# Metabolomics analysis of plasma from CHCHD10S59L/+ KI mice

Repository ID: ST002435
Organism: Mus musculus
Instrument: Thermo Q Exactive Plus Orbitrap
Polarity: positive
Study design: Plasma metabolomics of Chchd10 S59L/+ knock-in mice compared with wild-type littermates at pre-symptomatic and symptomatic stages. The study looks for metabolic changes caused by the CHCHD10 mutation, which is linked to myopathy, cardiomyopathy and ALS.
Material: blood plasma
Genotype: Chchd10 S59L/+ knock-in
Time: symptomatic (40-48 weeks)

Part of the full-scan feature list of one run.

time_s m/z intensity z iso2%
80 282.207 5.9e5 - -
80 407.174 5.1e5 - -
80 280.092 3.7e5 - -
80 266.212 1.5e6 - -
80 236.084 1.2e6 - -
80 159.117 1.2e6 - -
80 407.338 9.2e5 - -
80 185.165 9.0e5 - -
80 556.444 8.9e5 - -
80 552.485 7.9e5 - -
80 185.118 7.9e5 - -
80 373.307 7.2e5 - -
80 264.160 4.4e5 - -
80 150.136 3.7e5 - -
80 273.186 3.6e5 - -
80 115.076 3.6e5 - -
80 247.134 3.5e5 - -
80 148.076 3.4e5 - -
80 231.106 1.9e6 - -
80 209.154 1.4e6 - -
80 177.128 1.4e6 - -
80 394.199 1.4e6 - -
80 305.187 1.3e6 - -
80 230.176 9.7e5 - -
80 453.407 9.0e5 - -
80 201.149 8.6e5 - -
80 227.139 8.0e5 - -
80 224.165 7.1e5 - -
80 256.155 6.8e5 - -
80 451.392 6.8e5 - -
80 201.160 6.5e5 - -
80 469.401 5.1e5 - -
80 371.291 4.4e5 - -
80 507.330 4.3e5 - -
80 299.176 4.1e5 - -
80 310.202 4.0e5 - -
80 113.964 3.7e5 - -
80 358.223 3.4e5 - -
80 250.181 3.3e5 - -
80 499.376 1.8e6 1 -
